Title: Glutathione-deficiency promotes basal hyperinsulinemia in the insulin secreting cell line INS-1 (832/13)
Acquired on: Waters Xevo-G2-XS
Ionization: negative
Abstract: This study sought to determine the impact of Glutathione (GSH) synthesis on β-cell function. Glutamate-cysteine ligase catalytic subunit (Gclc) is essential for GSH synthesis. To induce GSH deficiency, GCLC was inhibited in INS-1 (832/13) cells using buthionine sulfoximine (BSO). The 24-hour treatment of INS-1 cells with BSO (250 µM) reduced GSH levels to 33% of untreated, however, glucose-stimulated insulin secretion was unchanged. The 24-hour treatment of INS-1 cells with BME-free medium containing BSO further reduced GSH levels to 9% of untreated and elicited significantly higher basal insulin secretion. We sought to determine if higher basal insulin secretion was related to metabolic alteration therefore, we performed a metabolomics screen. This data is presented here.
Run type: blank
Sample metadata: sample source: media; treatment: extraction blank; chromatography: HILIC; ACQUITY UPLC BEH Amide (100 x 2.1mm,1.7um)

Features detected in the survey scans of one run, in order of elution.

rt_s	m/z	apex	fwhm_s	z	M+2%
588	272.883	4.2e3	7	-	-
592	398.119	3.7e3	16	1	-
592	265.073	4.3e3	4	-	-
594	284.270	8.7e3	4	-	-
595	425.122	5.0e3	16	1	-
598	232.922	5.1e3	1	-	-
599	135.970	4.2e3	19	-	-
600	212.223	3.4e4	31	-	-
600	212.339	8.8e3	11	-	-
600	156.011	5.4e3	18	-	-
601	300.953	6.2e3	45	-	-
602	280.962	4.7e3	16	-	-
604	198.991	1.1e4	19	-	-
604	140.998	6.7e3	36	-	-
604	166.982	6.0e3	9	-	-
604	295.130	4.3e3	30	1	-
604	109.966	4.1e3	13	-	-
604	173.090	3.8e3	6	-	-
604	173.956	2.0e4	17	-	-
604	268.128	5.8e3	6	-	-
604	431.148	5.0e3	12	-	-
605	178.983	3.8e4	26	1	10
605	268.132	5.6e3	4	-	-
605	77.968	1.0e4	26	-	-
605	120.017	1.0e4	26	-	-
605	78.962	8.4e3	22	-	-
605	278.941	5.2e3	12	-	-
605	95.979	2.5e4	27	-	-
605	242.104	7.8e3	8	-	-
605	280.996	6.2e3	14	-	-
605	222.031	6.1e3	19	-	-
605	75.961	5.8e3	34	-	-
605	258.961	4.8e3	4	-	-
605	248.079	4.5e3	4	-	-
605	366.166	3.7e3	14	-	-
605	319.008	3.7e3	59	-	-
605	221.031	3.8e4	13	-	-
605	96.976	1.9e4	27	-	-
605	174.954	1.5e4	20	-	-
605	218.975	5.8e3	12	-	-
605	121.013	5.0e3	24	-	-
606	256.962	4.0e4	16	-	-
606	176.928	4.0e3	27	-	-
607	92.963	1.1e4	31	-	-
607	265.146	9.7e3	9	-	-
607	292.891	8.2e3	17	-	-
607	234.923	6.3e3	10	-	-
608	257.960	6.9e3	21	-	-
609	214.913	1.2e4	36	-	-
610	242.101	6.9e3	7	-	-
611	280.993	5.1e3	3	-	-
611	242.104	6.3e3	5	-	-
611	258.958	4.2e3	10	-	-
613	269.246	9.2e3	6	-	-
613	254.983	9.1e3	38	-	-
613	257.237	3.8e3	20	-	-
615	221.028	2.0e4	2	-	-
615	278.941	4.1e3	14	-	-
616	313.169	3.8e3	8	-	-
616	282.251	1.4e4	61	-	-
617	218.975	4.0e3	7	-	-
617	269.249	8.7e3	1	-	-
617	239.090	4.8e3	5	-	-
617	221.031	2.0e4	11	-	-
619	259.073	4.6e3	25	-	-
620	238.094	9.5e3	59	-	-
620	234.923	4.0e3	2	-	-
620	313.162	4.1e3	3	-	-
621	221.028	1.7e4	2	-	-
621	239.087	4.9e3	6	-	-
623	341.196	3.7e3	22	1	-
623	269.246	6.9e3	5	-	-
624	239.090	4.6e3	3	-	-
627	218.975	4.0e3	17	-	-
627	234.923	3.7e3	2	-	-
628	248.076	4.4e3	3	-	-
628	242.104	6.0e3	8	-	-
629	239.090	4.0e3	2	-	-
629	242.101	6.0e3	4	-	-
629	259.070	3.9e3	3	-	-
632	221.031	1.5e4	29	-	-
632	162.960	4.0e3	42	-	-
632	269.249	6.4e3	8	-	-
634	259.073	3.8e3	7	-	-
635	198.992	4.7e3	23	-	-
639	183.010	4.4e3	69	-	-
642	248.079	4.5e3	7	-	-
642	313.166	4.1e3	21	1	-
643	341.199	4.3e3	95	-	-
644	242.104	6.0e3	11	-	-
646	221.028	1.2e4	3	-	-
646	254.908	5.1e3	4	-	-
647	218.975	3.8e3	18	-	-
647	265.146	1.2e4	36	-	-
648	239.087	3.7e3	3	-	-
649	162.962	3.8e3	26	-	-
649	248.079	4.0e3	6	-	-
651	265.149	1.4e4	2	-	-
654	282.254	1.0e4	3	-	-
655	242.104	5.6e3	4	-	-
656	265.149	1.2e4	2	-	-
656	248.079	4.4e3	19	-	-
658	265.146	1.3e4	5	-	-
659	313.164	3.8e3	4	-	-
660	282.254	1.1e4	3	-	-
660	198.993	4.1e3	12	-	-
661	221.031	1.0e4	10	-	-
663	313.168	4.1e3	29	-	-
664	269.249	7.3e3	14	-	-
665	242.104	5.3e3	15	-	-
669	254.908	6.5e3	2	-	-
671	221.028	8.7e3	2	1	-
674	278.941	4.2e3	10	-	-
675	242.101	4.5e3	2	-	-
678	269.246	6.7e3	3	-	-
680	242.101	4.8e3	3	-	-
680	257.960	3.8e3	12	-	-
683	234.920	4.9e3	6	-	-
684	242.101	4.7e3	5	-	-
684	278.941	4.6e3	3	-	-
684	218.972	3.8e3	3	1	-
685	248.076	4.7e3	4	-	-
685	282.251	1.2e4	24	-	-
686	256.962	2.3e4	55	-	-
686	221.031	9.1e3	17	-	-
686	269.246	7.8e3	5	-	-
690	242.104	4.9e3	14	-	-
691	198.992	4.1e3	24	-	-
691	269.249	7.6e3	10	-	-
691	282.254	1.0e4	4	-	-
694	218.975	3.9e3	10	-	-
695	221.028	9.0e3	3	1	-
696	248.076	4.9e3	4	-	-
698	248.079	5.1e3	20	-	-
699	221.028	8.6e3	3	1	-
699	218.975	4.4e3	3	-	-
700	254.908	1.1e4	2	-	-
701	278.941	6.2e3	15	-	-
702	278.937	5.7e3	2	-	-
702	258.961	3.8e3	3	-	-
703	258.958	4.2e3	3	-	-
703	227.201	3.7e3	14	-	-
703	254.905	1.3e4	4	-	-
703	242.104	4.6e3	7	-	-
705	282.251	1.0e4	13	-	-
705	269.249	7.0e3	5	-	-
706	279.163	3.9e3	24	-	-
709	282.251	1.1e4	5	-	-
709	258.961	4.6e3	8	-	-
709	242.101	4.5e3	4	-	-
709	218.975	4.2e3	9	-	-
709	234.920	8.3e3	3	-	-
710	313.171	3.8e3	3	-	-
712	242.104	4.4e3	3	-	-
714	242.101	4.4e3	2	-	-
716	282.251	1.1e4	3	-	-
716	221.031	9.4e3	7	-	-
716	227.201	4.0e3	10	-	-
716	280.996	4.2e3	27	-	-
717	256.962	4.3e4	31	-	-
